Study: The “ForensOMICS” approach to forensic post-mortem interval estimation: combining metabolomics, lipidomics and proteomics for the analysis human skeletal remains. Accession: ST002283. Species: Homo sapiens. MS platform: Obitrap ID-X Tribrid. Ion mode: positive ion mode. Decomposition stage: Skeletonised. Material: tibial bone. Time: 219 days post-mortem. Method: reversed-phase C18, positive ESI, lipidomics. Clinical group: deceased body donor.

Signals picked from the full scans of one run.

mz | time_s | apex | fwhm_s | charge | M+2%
802.2829 | 444 | 1.7e5 | 3 | - | -
774.2522 | 445 | 3.9e5 | 5 | 1 | 52
808.5812 | 445 | 3.8e5 | 9 | 1 | -
910.1227 | 445 | 2.5e5 | 36 | - | -
1185.8461 | 445 | 2.4e5 | 17 | - | -
946.6525 | 445 | 2.1e5 | 12 | - | -
460.3910 | 445 | 1.9e5 | 5 | - | -
459.3472 | 445 | 1.7e5 | 7 | - | -
753.5875 | 445 | 2.5e5 | 5 | - | -
548.5201 | 446 | 2.0e5 | 6 | - | -
570.5451 | 447 | 8.1e5 | 6 | 1 | -
730.5363 | 447 | 7.9e5 | 6 | 1 | -
524.3745 | 447 | 5.5e5 | 9 | - | -
582.5603 | 447 | 3.5e5 | 7 | 1 | -
701.5594 | 447 | 3.1e5 | 7 | - | -
794.5563 | 447 | 2.7e5 | 5 | 1 | -
526.5191 | 447 | 2.5e5 | 5 | - | -
881.1151 | 447 | 2.2e5 | 13 | - | -
656.4539 | 447 | 2.1e5 | 9 | - | -
752.5163 | 447 | 1.8e5 | 11 | - | -
880.6132 | 447 | 4.1e5 | 19 | - | -
810.5978 | 447 | 1.7e5 | 5 | - | -
848.7181 | 448 | 7.2e5 | 6 | 1 | -
477.4778 | 448 | 5.7e5 | 5 | 1 | -
1092.8473 | 448 | 2.5e5 | 5 | 1 | -
1038.7761 | 448 | 2.3e5 | 13 | - | -
966.6934 | 448 | 1.9e5 | 10 | - | -
803.6616 | 448 | 1.7e5 | 3 | - | -
423.4676 | 449 | 4.7e5 | 6 | 1 | -
651.4552 | 449 | 4.6e5 | 6 | - | -
820.6878 | 449 | 4.2e5 | 5 | 1 | -
601.5299 | 449 | 2.6e5 | 5 | - | -
629.9721 | 449 | 2.0e5 | 2 | 2 | -
509.6987 | 450 | 3.3e5 | 11 | - | -
593.0877 | 451 | 5.2e5 | 10 | - | -
608.0976 | 451 | 1.8e5 | 3 | - | -
757.6200 | 452 | 5.8e5 | 6 | - | -
822.7019 | 452 | 3.7e5 | 5 | 1 | -
794.6708 | 452 | 2.6e5 | 5 | - | -
564.5341 | 452 | 1.7e5 | 10 | - | -
909.6193 | 452 | 1.7e5 | 7 | 1 | -
531.3863 | 453 | 3.8e5 | 3 | - | -
835.6180 | 453 | 3.8e5 | 6 | - | -
837.0885 | 453 | 3.6e5 | 9 | - | -
758.6241 | 453 | 3.4e5 | 5 | - | -
643.5281 | 453 | 3.0e5 | 5 | - | -
1141.8200 | 453 | 3.0e5 | 3 | - | -
602.9436 | 453 | 2.9e5 | 10 | - | -
391.3421 | 453 | 2.6e5 | 16 | - | -
612.5033 | 453 | 2.5e5 | 25 | - | -
821.6023 | 453 | 2.4e5 | 5 | - | -
642.5137 | 453 | 2.1e5 | 27 | - | -
1126.8282 | 453 | 2.0e5 | 28 | - | -
805.6089 | 453 | 1.9e5 | 2 | - | -
710.1563 | 453 | 1.9e5 | 14 | - | -
783.6363 | 453 | 1.8e5 | 5 | - | -
498.3994 | 453 | 1.7e5 | 9 | - | -
555.4652 | 453 | 1.6e5 | 9 | - | -
563.4024 | 454 | 8.0e5 | 11 | - | -
461.4827 | 454 | 6.6e5 | 5 | - | -
563.4658 | 454 | 5.5e5 | 4 | 1 | -
678.5424 | 454 | 2.5e5 | 4 | - | -
924.6420 | 454 | 2.1e5 | 5 | - | -
748.5704 | 454 | 1.7e5 | 27 | - | -
800.5588 | 455 | 4.6e5 | 14 | - | -
462.4860 | 455 | 3.6e5 | 5 | - | -
465.3770 | 455 | 3.5e5 | 23 | - | -
514.3757 | 455 | 3.0e5 | 5 | - | -
504.3670 | 455 | 2.7e5 | 15 | - | -
580.5442 | 455 | 2.0e5 | 5 | - | -
690.6172 | 455 | 1.9e5 | 4 | - | -
772.5810 | 455 | 2.1e5 | 3 | - | -
884.6192 | 456 | 2.0e5 | 5 | - | -
667.5458 | 456 | 3.1e5 | 6 | - | -
602.4419 | 457 | 6.5e5 | 36 | - | -
513.8883 | 457 | 6.2e5 | 11 | - | -
622.1036 | 457 | 5.5e5 | 6 | - | -
583.4096 | 457 | 4.1e5 | 4 | - | -
641.7766 | 457 | 2.5e5 | 18 | 3 | -
552.4827 | 457 | 2.4e5 | 20 | - | -
526.5187 | 457 | 2.3e5 | 7 | - | -
520.3323 | 457 | 2.0e5 | 18 | - | -
378.3306 | 457 | 1.9e5 | 5 | - | -
881.1156 | 457 | 1.9e5 | 7 | - | -
607.0942 | 457 | 6.0e5 | 7 | - | -
651.1206 | 457 | 4.1e5 | 5 | - | -
665.5816 | 457 | 2.6e5 | 7 | - | -
651.4830 | 457 | 2.5e5 | 5 | - | -
558.4469 | 457 | 2.1e5 | 11 | - | -
1048.8205 | 458 | 1.8e5 | 5 | - | -
528.4367 | 459 | 2.9e5 | 11 | - | -
812.7325 | 459 | 2.2e5 | 4 | - | -
573.4656 | 459 | 2.0e5 | 7 | - | -
564.5344 | 459 | 1.9e5 | 5 | - | -
725.6393 | 459 | 1.9e5 | 3 | - | -
946.6531 | 459 | 1.8e5 | 12 | - | -
888.6092 | 459 | 1.7e5 | 7 | - | -
690.5611 | 459 | 3.2e5 | 6 | - | -
514.3914 | 459 | 2.1e5 | 6 | - | -
378.3211 | 459 | 2.1e5 | 10 | - | -
1038.7762 | 459 | 1.9e5 | 12 | - | -
582.5084 | 459 | 1.8e5 | 4 | - | -
612.7599 | 460 | 3.6e5 | 8 | - | -
968.6646 | 460 | 2.1e5 | 2 | - | -
713.5560 | 460 | 2.0e5 | 4 | - | -
542.4251 | 460 | 1.8e5 | 18 | - | -
1082.8017 | 461 | 1.7e5 | 12 | - | -
556.5292 | 462 | 4.2e5 | 4 | 1 | -
950.6748 | 462 | 4.2e5 | 6 | 1 | 38
492.3632 | 462 | 3.0e5 | 13 | - | -
656.4530 | 462 | 2.7e5 | 8 | - | -
682.6115 | 462 | 2.3e5 | 15 | - | -
670.6273 | 462 | 2.0e5 | 8 | - | -
741.6014 | 462 | 2.0e5 | 5 | - | -
674.5005 | 462 | 1.7e5 | 8 | - | -
1099.0144 | 462 | 6.6e5 | 5 | 1 | -
610.6236 | 462 | 6.4e5 | 5 | 1 | -
749.0370 | 462 | 5.9e5 | 16 | - | -
820.5990 | 462 | 4.9e5 | 17 | 1 | -
638.6074 | 462 | 4.8e5 | 6 | 1 | -
563.7367 | 462 | 4.0e5 | 4 | - | -
584.5601 | 462 | 3.9e5 | 6 | - | -
822.5712 | 462 | 3.6e5 | 7 | - | -
773.6159 | 462 | 3.5e5 | 3 | - | -
887.6085 | 462 | 3.1e5 | 4 | - | -
541.5291 | 462 | 2.8e5 | 5 | - | -
844.5854 | 462 | 2.7e5 | 8 | - | -
740.5192 | 462 | 2.4e5 | 6 | - | -
574.4973 | 462 | 2.4e5 | 6 | - | -
876.7411 | 462 | 2.3e5 | 5 | 1 | -
968.1641 | 462 | 2.3e5 | 7 | - | -
636.5319 | 462 | 1.8e5 | 6 | - | -
990.1783 | 462 | 1.8e5 | 7 | - | -
431.3868 | 462 | 1.7e5 | 7 | - | -
524.7080 | 463 | 4.4e5 | 15 | - | -
626.6182 | 463 | 3.7e5 | 6 | 1 | -
576.4746 | 463 | 2.6e5 | 5 | - | -
696.0112 | 463 | 1.8e5 | 4 | - | -
504.7014 | 463 | 1.8e5 | 5 | - | -
1076.0292 | 464 | 3.3e5 | 4 | 1 | -
1121.0855 | 464 | 2.3e5 | 3 | - | -
749.5385 | 464 | 1.8e5 | 12 | - | -
1098.0114 | 465 | 7.6e5 | 5 | - | -
938.6753 | 465 | 4.8e5 | 6 | 1 | -
583.5763 | 465 | 8.0e5 | 6 | 1 | -
668.6176 | 465 | 7.5e5 | 4 | 1 | -
733.6207 | 465 | 5.9e5 | 5 | 1 | -
549.4509 | 465 | 3.8e5 | 4 | - | -
761.5449 | 465 | 2.7e5 | 5 | 2 | -
921.6893 | 465 | 2.4e5 | 10 | - | -
627.1016 | 465 | 2.3e5 | 10 | - | -
585.5639 | 465 | 1.9e5 | 7 | - | -
966.6945 | 465 | 1.8e5 | 10 | - | -
695.5099 | 465 | 1.7e5 | 7 | - | -
843.5817 | 466 | 5.9e5 | 12 | - | -
793.0629 | 466 | 4.0e5 | 12 | - | -
582.5556 | 466 | 3.4e5 | 6 | - | -
504.3669 | 466 | 3.0e5 | 5 | - | -
668.9823 | 466 | 2.9e5 | 3 | - | -
465.3938 | 466 | 2.1e5 | 5 | - | -
378.3305 | 466 | 2.1e5 | 7 | - | -
664.6035 | 466 | 1.8e5 | 8 | - | -
705.5133 | 466 | 1.8e5 | 8 | - | -
630.4753 | 466 | 1.7e5 | 11 | - | -
590.5129 | 466 | 4.1e5 | 5 | - | -
526.5186 | 466 | 3.1e5 | 5 | 1 | -
680.8057 | 466 | 2.4e5 | 10 | - | -
394.3164 | 468 | 2.3e5 | 18 | - | -
829.6771 | 468 | 3.3e5 | 7 | 1 | -
712.6072 | 469 | 6.4e5 | 6 | 1 | -
800.6148 | 469 | 4.9e5 | 6 | 1 | -
637.6424 | 469 | 3.4e5 | 5 | - | -
600.5555 | 469 | 1.7e5 | 5 | - | -
519.7108 | 469 | 2.7e5 | 15 | - | -
614.5708 | 469 | 2.0e5 | 3 | - | -
546.5238 | 470 | 5.1e5 | 6 | - | -
586.5162 | 470 | 4.4e5 | 4 | 1 | -
636.6392 | 470 | 7.1e5 | 6 | - | -
679.5971 | 470 | 5.5e5 | 7 | - | -
764.6388 | 470 | 5.2e5 | 4 | - | -
892.2956 | 470 | 3.7e5 | 5 | - | -
893.2970 | 470 | 3.5e5 | 5 | 1 | -
643.5284 | 470 | 2.8e5 | 6 | - | -
452.3216 | 470 | 2.5e5 | 100 | - | -
1184.8414 | 470 | 1.9e5 | 5 | - | -
608.0978 | 471 | 1.8e5 | 5 | - | -
706.5367 | 472 | 2.8e5 | 5 | - | -
705.6131 | 472 | 7.6e5 | 6 | 1 | -
803.6622 | 472 | 2.2e5 | 5 | - | -
762.5549 | 472 | 1.8e5 | 3 | - | -
539.0489 | 473 | 5.7e5 | 10 | - | -
745.6216 | 473 | 4.7e5 | 5 | - | -
764.5355 | 473 | 4.1e5 | 6 | - | -
688.4445 | 473 | 3.7e5 | 6 | - | -
779.5827 | 473 | 3.3e5 | 7 | - | -
801.0608 | 473 | 3.0e5 | 3 | - | -
807.6808 | 474 | 8.1e5 | 5 | 1 | -
922.6669 | 474 | 3.7e5 | 6 | - | -
702.4119 | 474 | 3.3e5 | 9 | - | -
562.5176 | 474 | 1.7e5 | 8 | - | -
866.0966 | 474 | 3.7e5 | 10 | - | -
608.3927 | 475 | 7.1e5 | 4 | - | -
568.7339 | 475 | 5.6e5 | 2 | - | -
487.3602 | 475 | 5.3e5 | 10 | - | -
619.4384 | 475 | 5.1e5 | 5 | - | -
800.5590 | 475 | 5.0e5 | 7 | - | -
648.4284 | 475 | 4.6e5 | 5 | - | -
541.4496 | 475 | 4.5e5 | 3 | - | -
747.4045 | 475 | 4.4e5 | 5 | 1 | -
531.3861 | 475 | 4.0e5 | 5 | - | -
607.7627 | 475 | 3.9e5 | 7 | - | -
616.4880 | 475 | 3.8e5 | 5 | - | -
421.3524 | 475 | 3.8e5 | 7 | - | -
633.4057 | 475 | 3.8e5 | 5 | - | -
690.5274 | 475 | 3.5e5 | 10 | - | -
554.4252 | 475 | 3.5e5 | 4 | - | -
859.1025 | 475 | 3.4e5 | 6 | - | -
572.4622 | 475 | 3.3e5 | 11 | - | -
473.3443 | 475 | 3.3e5 | 6 | - | -
484.4107 | 475 | 2.9e5 | 5 | - | -
660.5151 | 475 | 2.8e5 | 14 | - | -
429.3182 | 475 | 2.6e5 | 4 | - | -
393.2095 | 475 | 1.7e5 | 5 | - | -
469.3926 | 476 | 7.4e5 | 12 | - | -
658.6642 | 476 | 7.4e5 | 4 | - | -
727.0242 | 476 | 6.2e5 | 9 | - | -
675.5065 | 476 | 6.0e5 | 5 | - | -
558.4167 | 476 | 5.3e5 | 3 | - | -
443.3348 | 476 | 4.8e5 | 5 | 1 | -
703.2266 | 476 | 4.7e5 | 5 | - | -
620.4364 | 476 | 4.0e5 | 14 | - | -
497.4235 | 476 | 3.8e5 | 3 | - | -
713.8547 | 476 | 3.6e5 | 5 | - | -
659.6570 | 476 | 3.6e5 | 3 | - | -
669.3098 | 476 | 3.6e5 | 5 | - | -
720.5888 | 476 | 2.3e5 | 7 | - | -
510.3653 | 476 | 2.0e5 | 14 | - | -
759.5213 | 476 | 4.3e5 | 8 | - | -
753.4220 | 476 | 4.3e5 | 5 | - | -
848.5018 | 476 | 4.0e5 | 4 | 1 | -
694.4937 | 476 | 2.6e5 | 7 | - | -
721.5058 | 477 | 8.2e5 | 9 | - | -
1084.8224 | 477 | 7.8e5 | 3 | - | -
777.5741 | 477 | 4.2e5 | 6 | - | -
910.2352 | 477 | 4.1e5 | 6 | - | -
575.4116 | 477 | 3.9e5 | 12 | - | -
797.6519 | 477 | 2.9e5 | 7 | - | -
866.5976 | 477 | 2.3e5 | 5 | - | -
407.3369 | 477 | 2.9e5 | 14 | - | -
651.4550 | 478 | 3.9e5 | 6 | - | -
444.3331 | 478 | 1.9e5 | 4 | - | -
701.4085 | 479 | 7.0e5 | 10 | - | -
727.6230 | 479 | 5.4e5 | 7 | - | -
911.2353 | 479 | 3.1e5 | 7 | - | -
680.8055 | 479 | 2.7e5 | 2 | - | -
646.4982 | 479 | 2.4e5 | 7 | - | -
801.0611 | 479 | 2.3e5 | 6 | - | -
607.4561 | 479 | 2.3e5 | 3 | - | -
552.4828 | 479 | 2.0e5 | 29 | - | -
598.4883 | 479 | 2.0e5 | 4 | - | -
636.4451 | 480 | 4.3e5 | 16 | - | -
746.6026 | 480 | 2.6e5 | 6 | - | -
578.7469 | 480 | 1.8e5 | 6 | - | -
617.5966 | 480 | 6.6e5 | 5 | 1 | -
908.2362 | 480 | 4.6e5 | 7 | 1 | -
576.4107 | 480 | 4.0e5 | 6 | - | -
662.6547 | 480 | 4.0e5 | 4 | - | -
629.5021 | 480 | 3.7e5 | 12 | - | -
488.3590 | 480 | 3.6e5 | 10 | - | -
815.0762 | 480 | 3.5e5 | 8 | - | -
510.0330 | 480 | 3.3e5 | 6 | - | -
859.1017 | 480 | 2.9e5 | 3 | - | -
624.9569 | 480 | 2.6e5 | 9 | - | -
762.5531 | 480 | 2.5e5 | 4 | - | -
641.7769 | 480 | 2.3e5 | 8 | - | -
508.4570 | 480 | 2.2e5 | 8 | - | -
463.3427 | 480 | 2.0e5 | 22 | - | -
661.4870 | 480 | 1.8e5 | 9 | - | -
862.6756 | 480 | 1.7e5 | 3 | - | -
505.8907 | 481 | 8.2e5 | 5 | 2 | -
879.6098 | 481 | 7.3e5 | 7 | - | -
778.5474 | 481 | 5.4e5 | 13 | - | -
519.3765 | 481 | 4.6e5 | 9 | - | -
483.8780 | 481 | 4.2e5 | 32 | 2 | -
651.1202 | 481 | 4.2e5 | 10 | - | -
612.4264 | 481 | 3.8e5 | 8 | 3 | -
665.7955 | 481 | 3.7e5 | 2 | - | -
705.5129 | 481 | 2.2e5 | 8 | - | -
552.5343 | 481 | 5.8e5 | 5 | - | -
583.0749 | 481 | 4.3e5 | 20 | - | -
651.7894 | 481 | 2.5e5 | 7 | - | -
569.0684 | 481 | 2.3e5 | 20 | - | -
500.3788 | 481 | 2.1e5 | 27 | - | -
562.5161 | 482 | 5.3e5 | 5 | - | -
744.5512 | 482 | 4.6e5 | 6 | 1 | -
726.6222 | 482 | 4.1e5 | 6 | - | -
670.6275 | 482 | 2.4e5 | 8 | - | -
656.7873 | 482 | 1.8e5 | 7 | - | -
848.5911 | 482 | 1.7e5 | 5 | - | -
582.5923 | 483 | 4.0e5 | 7 | 1 | -
618.5804 | 483 | 2.2e5 | 5 | - | -
725.6069 | 483 | 1.8e5 | 4 | - | -
537.5349 | 484 | 5.4e5 | 7 | - | -
563.5197 | 484 | 1.8e5 | 6 | - | -
805.5734 | 485 | 2.5e5 | 7 | - | -
848.2697 | 485 | 2.5e5 | 4 | 1 | 64
470.8519 | 485 | 1.9e5 | 24 | - | -
621.7698 | 486 | 5.2e5 | 3 | - | -
598.0849 | 486 | 2.7e5 | 18 | - | -
576.5137 | 486 | 2.6e5 | 5 | 1 | -
578.0776 | 486 | 6.3e5 | 19 | - | -
752.6384 | 486 | 6.2e5 | 5 | 1 | -
364.3420 | 486 | 5.3e5 | 77 | - | -
793.0635 | 486 | 4.2e5 | 6 | - | -
720.5530 | 486 | 3.0e5 | 6 | 1 | -
536.4033 | 486 | 2.8e5 | 10 | - | -
525.0426 | 486 | 2.2e5 | 3 | - | -
767.6107 | 486 | 2.2e5 | 9 | 2 | -
695.1468 | 486 | 2.1e5 | 10 | - | -
556.5291 | 486 | 1.9e5 | 4 | - | -
968.1651 | 486 | 1.8e5 | 3 | - | -
573.4657 | 487 | 3.4e5 | 6 | - | -
584.5603 | 487 | 2.6e5 | 5 | - | -
658.5973 | 487 | 2.3e5 | 2 | - | -
887.5582 | 487 | 2.0e5 | 5 | - | -
394.3163 | 487 | 1.8e5 | 29 | - | -
678.5820 | 487 | 1.7e5 | 11 | - | -
701.5595 | 487 | 1.7e5 | 5 | - | -
448.8389 | 487 | 1.8e5 | 10 | - | -
715.5739 | 488 | 3.4e5 | 6 | - | -
886.5540 | 490 | 6.1e5 | 5 | - | -
647.4809 | 490 | 5.7e5 | 3 | 1 | -
887.6078 | 490 | 4.8e5 | 2 | - | -
842.6692 | 490 | 4.7e5 | 8 | - | -
700.6077 | 490 | 4.1e5 | 5 | 1 | -
713.0088 | 490 | 3.8e5 | 6 | - | -
634.5555 | 490 | 3.2e5 | 6 | - | -
873.5504 | 490 | 2.9e5 | 5 | - | -
786.5997 | 490 | 2.6e5 | 6 | 1 | -
796.6299 | 490 | 2.5e5 | 7 | 2 | -
946.6534 | 490 | 2.5e5 | 9 | - | -
749.5392 | 490 | 2.4e5 | 13 | - | -
378.3305 | 490 | 2.3e5 | 3 | - | -
695.4810 | 490 | 2.1e5 | 8 | - | -
666.6170 | 490 | 2.1e5 | 5 | - | -
539.7180 | 490 | 2.1e5 | 11 | - | -
735.6602 | 490 | 2.0e5 | 5 | - | -
906.6981 | 490 | 1.8e5 | 7 | - | -
950.7237 | 490 | 1.7e5 | 31 | - | -
554.5416 | 491 | 2.4e5 | 5 | - | -
575.4121 | 491 | 2.2e5 | 11 | - | -
902.6266 | 492 | 3.3e5 | 29 | - | -
380.2563 | 492 | 3.1e5 | 9 | - | -
524.4516 | 492 | 3.0e5 | 10 | - | -
931.6337 | 492 | 2.7e5 | 10 | - | -
825.6537 | 492 | 1.8e5 | 4 | 2 | -
762.5992 | 493 | 5.5e5 | 5 | 1 | -
572.9328 | 493 | 2.1e5 | 16 | - | -
514.3757 | 493 | 2.1e5 | 6 | - | -
539.0490 | 493 | 4.7e5 | 20 | - | -
522.5603 | 493 | 4.1e5 | 6 | 1 | -
888.1096 | 493 | 3.2e5 | 6 | - | -
642.1112 | 493 | 2.7e5 | 13 | - | -
596.5084 | 493 | 2.6e5 | 5 | - | -
651.7895 | 493 | 2.4e5 | 8 | - | -
730.5302 | 493 | 2.0e5 | 29 | - | -
966.6936 | 493 | 1.9e5 | 20 | - | -
469.8623 | 493 | 1.9e5 | 28 | - | -
453.3615 | 493 | 1.9e5 | 31 | - | -
549.5358 | 493 | 1.8e5 | 9 | - | -
843.6733 | 493 | 1.7e5 | 9 | - | -
772.5831 | 494 | 8.0e5 | 5 | 1 | -
562.5160 | 494 | 5.2e5 | 6 | 1 | -
710.5503 | 494 | 2.2e5 | 6 | - | -
775.6177 | 494 | 1.9e5 | 3 | - | -
855.1742 | 494 | 1.7e5 | 8 | - | -
718.5263 | 494 | 1.7e5 | 32 | - | -
1082.8021 | 494 | 1.7e5 | 25 | - | -
636.7794 | 495 | 5.4e5 | 34 | - | -
525.0425 | 495 | 1.9e5 | 3 | - | -
1170.8536 | 495 | 1.7e5 | 7 | - | -
466.4100 | 496 | 7.3e5 | 19 | - | -
747.5659 | 496 | 7.0e5 | 10 | 1 | -
1008.7383 | 496 | 6.5e5 | 6 | - | -
689.5232 | 496 | 5.8e5 | 17 | - | -
733.5524 | 496 | 5.8e5 | 7 | 1 | -
760.5785 | 496 | 5.6e5 | 8 | 1 | -
878.6393 | 496 | 5.6e5 | 7 | - | -
880.6133 | 496 | 5.1e5 | 6 | - | -
716.5511 | 496 | 5.0e5 | 11 | - | -
717.5195 | 496 | 4.4e5 | 2 | - | -
861.6684 | 496 | 4.3e5 | 18 | - | -
582.5445 | 496 | 4.2e5 | 7 | 1 | -
1140.8167 | 496 | 3.9e5 | 10 | - | -
922.6660 | 496 | 3.8e5 | 8 | - | -
1096.7907 | 496 | 3.7e5 | 16 | - | -
923.6357 | 496 | 3.6e5 | 21 | - | -
744.5826 | 496 | 3.6e5 | 22 | 1 | -
1184.8424 | 496 | 3.6e5 | 11 | 1 | -
406.2718 | 496 | 3.5e5 | 5 | - | -
